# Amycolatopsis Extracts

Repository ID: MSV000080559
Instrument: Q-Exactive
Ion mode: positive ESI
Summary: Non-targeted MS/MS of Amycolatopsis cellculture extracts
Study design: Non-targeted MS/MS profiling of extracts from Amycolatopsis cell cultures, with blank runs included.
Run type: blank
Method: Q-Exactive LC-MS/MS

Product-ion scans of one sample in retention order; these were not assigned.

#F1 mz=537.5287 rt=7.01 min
214.8895 9
254.2478 2
281.2948 32
282.2787 100
299.3051 24

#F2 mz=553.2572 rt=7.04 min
108.9236 3
110.9195 2
214.8893 13
215.8892 6
216.8855 100
385.0736 13
447.3478 2

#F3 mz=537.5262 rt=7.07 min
214.8895 10
281.2948 31
282.2787 100
299.3051 24

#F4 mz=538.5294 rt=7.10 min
214.8896 15
215.8901 4
281.2946 27
282.2756 76
282.3046 9
283.2821 100
299.3049 19
300.3083 23
493.4413 6
496.5724 3
521.5297 3

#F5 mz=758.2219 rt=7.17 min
91.0574 35
114.0733 2
149.0449 16
167.0556 36
221.0845 8
225.0431 19
227.0228 3
239.0950 26
281.0502 10
283.0302 5
285.0092 9
299.0612 100
324.9860 2
341.0179 4
342.9974 4
344.9767 17
355.0701 14
359.0287 40
415.0366 14
429.0890 13
447.3469 3
503.1074 9

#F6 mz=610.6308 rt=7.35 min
281.2948 33
282.2788 100
283.2646 12
299.3053 20
309.3257 29
310.3098 91
327.3369 17
355.0693 3
356.0727 2
547.5587 2
565.5676 51

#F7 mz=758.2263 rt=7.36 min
91.0576 31
149.0450 17
167.0558 40
188.1179 2
221.0850 5
221.8714 3
225.0438 16
239.0947 28
281.0518 14
283.0304 4
285.0073 9
299.0612 100
341.0195 4
344.9763 24
355.0706 20
359.0293 42
415.0383 18
429.0894 14
503.1086 13
589.5366 3

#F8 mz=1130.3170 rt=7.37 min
91.0574 95
149.0450 25
167.0556 71
221.0843 27
225.0432 68
226.0436 13
239.0950 87
240.0967 19
241.0930 14
285.0094 42
299.0612 100
300.0614 32
301.0580 24
355.0703 71
356.0702 28
357.0680 22
359.0285 59
360.0298 23
361.0273 23
429.0896 29
430.0916 16
431.0878 15

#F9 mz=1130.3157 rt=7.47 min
91.0574 90
149.0451 24
167.0557 65
221.0843 29
225.0433 65
239.0952 89
240.0964 21
241.0930 14
285.0085 33
299.0612 100
300.0616 29
301.0592 22
344.9764 14
355.0699 66
356.0710 36
357.0688 29
359.0288 64
360.0290 26
361.0280 24
429.0888 26
430.0899 15
431.0857 17

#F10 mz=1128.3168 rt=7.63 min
91.0575 78
149.0454 22
167.0556 58
221.0841 26
225.0434 61
227.0222 11
239.0950 86
268.9783 5
281.0515 10
285.0095 39
295.1021 10
299.0612 100
313.1136 4
342.9967 8
344.9769 16
355.0701 89
359.0289 77
373.0807 9
415.0354 16
418.9952 13
429.0894 46
447.3499 4

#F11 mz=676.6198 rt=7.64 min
81.0698 3
85.1012 3
89.0600 3
93.0700 2
95.0857 3
111.1171 3
128.0821 2
186.0918 18
247.2413 3
265.2522 3
283.2629 100
297.2242 11
297.2758 3
298.2155 36
343.1655 3
410.3431 9
513.3956 11
540.3542 11
554.6191 2
564.4789 13

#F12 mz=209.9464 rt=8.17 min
87.0441 19
113.9642 11
151.0388 49
186.9650 49
192.1017 100
